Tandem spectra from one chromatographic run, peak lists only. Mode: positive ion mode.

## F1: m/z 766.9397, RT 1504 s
338.2877	473
384.0160	999
406.2388	28
576.3919	74
577.4145	29
747.0312	21
747.8064	119
749.1414	33
765.3161	44

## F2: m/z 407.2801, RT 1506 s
360.1446	999
361.1496	260
362.2794	29

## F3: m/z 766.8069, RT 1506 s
338.1382	428
382.2119	21
384.0095	999
406.3315	27
576.3223	62
747.7858	129
749.2299	38
765.1558	48

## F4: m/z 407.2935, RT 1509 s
360.1692	999
361.1743	249
362.1378	40

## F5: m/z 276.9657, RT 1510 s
164.8436	29
217.0000	999
235.2077	125
259.0837	59

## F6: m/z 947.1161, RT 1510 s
220.9431	381
265.1488	587
309.0478	967
313.2050	557
353.0858	591
357.2066	999
397.1226	839
441.2830	318
485.0740	711
529.1398	414
635.2740	343
665.0165	436
683.2465	345
723.2064	963
859.1561	669
860.1870	426
902.9861	798
929.2332	373

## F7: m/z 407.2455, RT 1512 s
360.0950	999
361.1566	242
362.2327	35

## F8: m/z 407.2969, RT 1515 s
360.1088	999
361.1505	289
362.1794	34

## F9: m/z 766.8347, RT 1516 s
338.1933	491
382.1328	20
384.1865	999
406.3000	43
747.6111	36
765.2667	30

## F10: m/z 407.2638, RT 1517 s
360.1754	999
361.1474	269
362.1422	40

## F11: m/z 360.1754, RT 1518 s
206.9912	80
275.2545	49
282.9408	273
291.9990	373
304.1553	157
314.9666	999
324.7097	72
330.0878	111
342.7465	738
343.7923	358

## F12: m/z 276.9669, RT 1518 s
151.1234	27
198.9090	174
215.2622	30
216.1682	74
216.9390	999
231.1174	49
235.0160	81
242.9845	45
258.3071	25
259.0817	23

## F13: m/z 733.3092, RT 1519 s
173.0524	65
329.1014	339
330.1407	469
331.1921	64
339.1795	202
340.1833	64
350.1336	81
355.1442	105
357.0395	721
358.2346	150
378.1987	128
406.1938	144
435.0028	113
453.0528	999
454.1590	225
714.1908	83
715.1546	158
731.1718	166

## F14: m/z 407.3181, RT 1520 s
360.2412	999
361.2139	246
362.1172	34
388.8255	22

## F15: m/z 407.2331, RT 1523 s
360.1734	999
361.1482	291
362.2181	35
388.9994	20

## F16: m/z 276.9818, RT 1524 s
95.0633	36
177.1601	28
192.9822	81
198.9825	106
214.9790	39
217.0164	999
231.2490	31
259.0129	142

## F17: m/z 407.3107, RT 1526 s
360.1597	999
361.1631	295
362.1844	47

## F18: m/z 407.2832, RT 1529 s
360.1731	999
361.1267	280
362.2142	39

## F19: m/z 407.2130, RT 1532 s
360.0965	999
361.1066	280
362.2370	32

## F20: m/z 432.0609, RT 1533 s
130.9870	740
339.2633	50
352.0510	474
367.0703	59
369.1545	999
370.1695	210
378.8169	121
383.9547	110
385.0618	461
386.1411	50
388.1793	114
395.9115	80
396.7289	190
412.2689	122
412.9062	362
414.1584	160
415.0681	212
430.0611	109

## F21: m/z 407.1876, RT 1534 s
360.1028	999
361.1288	263
362.2867	30

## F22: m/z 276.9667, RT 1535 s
164.8250	72
199.1705	171
214.9485	140
217.0670	999
259.1883	49

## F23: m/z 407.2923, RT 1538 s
360.1469	999
361.1324	278
362.1834	42

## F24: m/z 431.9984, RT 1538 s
130.9767	641
352.0856	473
366.9388	82
369.2001	999
370.1961	197
378.1830	47
378.9214	114
384.0111	83
384.9527	356
386.0290	70
388.2412	68
395.9176	90
396.8785	224
412.2419	113
412.9294	296
413.9638	132
414.9554	222
430.0980	127

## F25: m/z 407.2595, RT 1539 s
360.0896	999
361.1637	291
362.3121	53

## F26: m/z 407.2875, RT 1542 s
360.1484	999
361.2126	265
362.1993	41

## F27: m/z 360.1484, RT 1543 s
291.2171	102
301.6741	333
304.1759	320
341.1787	952
342.9541	999

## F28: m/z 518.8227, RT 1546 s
133.0859	135
177.1002	121
199.1213	101
221.0679	240
243.1586	142
265.0165	116
341.1131	102
355.7017	170
377.7482	193
384.0325	724
384.7495	492
392.8334	999
399.7108	64
474.8415	118
496.8047	115
502.9450	108
510.0766	284
510.7268	113

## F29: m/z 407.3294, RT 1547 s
360.2037	999
361.1512	243
362.2523	32

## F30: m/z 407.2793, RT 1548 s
360.1044	999
361.1407	281
362.2341	35

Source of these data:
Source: Natranaeroarchaeum aerophilus
Mass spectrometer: LTQ XL
Study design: Intact polar lipids of halo(alkali)philic archaea from hypersaline lakes were profiled, one run per strain. The design is a survey of lipid composition across species, with no experimental treatment.
Material: archaeal biomass lipid extract
Setting: hypersaline lake isolate
Project: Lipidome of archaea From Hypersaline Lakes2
